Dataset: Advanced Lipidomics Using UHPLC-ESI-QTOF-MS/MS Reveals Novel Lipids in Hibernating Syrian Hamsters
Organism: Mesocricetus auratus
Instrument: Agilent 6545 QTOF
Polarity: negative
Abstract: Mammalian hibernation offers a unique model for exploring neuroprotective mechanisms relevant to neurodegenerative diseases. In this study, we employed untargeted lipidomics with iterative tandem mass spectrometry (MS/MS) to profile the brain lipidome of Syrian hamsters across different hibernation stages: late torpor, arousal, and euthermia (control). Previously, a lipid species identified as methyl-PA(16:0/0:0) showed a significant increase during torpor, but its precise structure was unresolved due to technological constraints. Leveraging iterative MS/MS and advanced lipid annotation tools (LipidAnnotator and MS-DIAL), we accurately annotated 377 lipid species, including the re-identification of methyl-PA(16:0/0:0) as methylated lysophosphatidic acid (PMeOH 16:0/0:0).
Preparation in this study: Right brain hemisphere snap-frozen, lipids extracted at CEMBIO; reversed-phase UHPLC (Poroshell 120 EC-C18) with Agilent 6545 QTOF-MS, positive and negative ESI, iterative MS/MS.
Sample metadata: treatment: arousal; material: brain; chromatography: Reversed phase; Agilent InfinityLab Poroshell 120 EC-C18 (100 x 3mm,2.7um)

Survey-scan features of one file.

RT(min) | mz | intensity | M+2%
4.20 | 424.310 | 1.6e3 | -
4.20 | 415.309 | 1.5e3 | -
4.20 | 402.308 | 1.4e3 | -
4.20 | 616.358 | 1.1e3 | -
4.22 | 684.423 | 1.3e3 | -
4.23 | 655.423 | 1.1e3 | -
4.23 | 465.356 | 1.0e3 | -
4.23 | 146.967 | 1.0e3 | -
4.23 | 889.510 | 9.5e2 | -
4.24 | 355.321 | 3.8e3 | -
4.25 | 495.367 | 2.1e3 | -
4.25 | 519.284 | 1.1e3 | -
4.25 | 297.279 | 8.1e3 | -
4.25 | 112.985 | 5.8e3 | -
4.27 | 381.337 | 2.9e3 | -
4.27 | 521.274 | 2.1e3 | -
4.28 | 385.310 | 9.3e2 | -
4.30 | 469.305 | 4.7e3 | -
4.30 | 515.358 | 2.8e3 | -
4.30 | 427.322 | 1.4e3 | -
4.30 | 427.017 | 1.2e3 | -
4.30 | 419.263 | 7.4e3 | -
4.30 | 170.832 | 1.3e3 | -
4.30 | 950.532 | 9.6e2 | -
4.31 | 424.310 | 7.7e3 | -
4.31 | 319.231 | 5.7e3 | -
4.31 | 402.307 | 5.3e3 | -
4.31 | 265.147 | 3.5e3 | -
4.31 | 722.598 | 3.4e3 | -
4.31 | 836.507 | 3.2e3 | -
4.31 | 743.602 | 3.0e3 | -
4.31 | 511.017 | 2.7e3 | -
4.31 | 383.301 | 2.5e3 | -
4.31 | 469.027 | 2.5e3 | -
4.31 | 786.494 | 2.2e3 | -
4.31 | 593.019 | 2.0e3 | -
4.31 | 915.524 | 1.9e3 | 25
4.31 | 838.521 | 1.7e3 | -
4.31 | 810.493 | 1.4e3 | -
4.31 | 182.970 | 1.3e3 | -
4.31 | 282.956 | 1.2e3 | -
4.31 | 759.559 | 1.1e3 | -
4.31 | 874.539 | 1.1e3 | -
4.31 | 742.604 | 1.0e3 | -
4.31 | 485.306 | 9.3e2 | -
4.32 | 297.152 | 4.8e3 | -
4.32 | 846.514 | 3.5e3 | -
4.32 | 387.025 | 3.4e3 | -
4.32 | 763.607 | 3.4e3 | -
4.32 | 422.313 | 3.1e3 | -
4.32 | 796.511 | 2.2e3 | -
4.32 | 223.019 | 1.9e3 | -
4.32 | 899.526 | 1.7e3 | -
4.32 | 840.536 | 1.7e3 | 40
4.32 | 856.531 | 1.6e3 | -
4.32 | 457.226 | 1.5e3 | -
4.32 | 429.013 | 1.4e3 | -
4.32 | 418.215 | 1.4e3 | -
4.32 | 683.582 | 1.3e3 | -
4.32 | 508.355 | 1.3e3 | -
4.32 | 675.020 | 1.1e3 | -
4.32 | 461.272 | 1.0e3 | -
4.32 | 803.500 | 1.0e3 | -
4.32 | 529.273 | 1.0e3 | -
4.32 | 858.542 | 9.8e2 | -
4.32 | 804.514 | 9.3e2 | -
4.33 | 854.517 | 3.0e3 | -
4.33 | 305.022 | 2.7e3 | -
4.33 | 309.172 | 1.9e3 | -
4.33 | 560.371 | 1.8e3 | -
4.33 | 715.609 | 1.6e3 | -
4.33 | 183.005 | 1.4e3 | -
4.33 | 832.529 | 1.3e3 | -
4.33 | 780.513 | 1.0e3 | -
4.33 | 446.962 | 9.5e2 | -
4.34 | 437.274 | 6.5e3 | 40
4.34 | 431.317 | 5.8e3 | -
4.34 | 420.266 | 2.4e3 | -
4.34 | 487.266 | 1.3e3 | -
4.34 | 822.528 | 1.0e3 | -
4.34 | 451.302 | 7.7e3 | -
4.34 | 450.305 | 4.0e3 | -
4.34 | 477.288 | 3.2e3 | -
4.34 | 559.299 | 1.2e3 | -
4.34 | 449.309 | 1.2e3 | -
4.34 | 779.505 | 1.1e3 | -
4.34 | 551.011 | 1.0e3 | -
4.34 | 558.302 | 9.6e2 | -
4.35 | 470.309 | 1.1e3 | -
4.35 | 535.353 | 9.3e2 | -
4.37 | 996.010 | 4.8e3 | -
4.37 | 477.357 | 2.8e3 | -
4.37 | 529.349 | 1.3e3 | -
4.38 | 812.507 | 5.3e3 | -
4.38 | 655.587 | 2.4e3 | -
4.38 | 444.261 | 1.2e3 | -
4.39 | 407.281 | 5.8e3 | -
4.39 | 495.368 | 4.9e3 | -
4.39 | 802.493 | 1.5e3 | -
4.39 | 379.282 | 9.9e2 | -
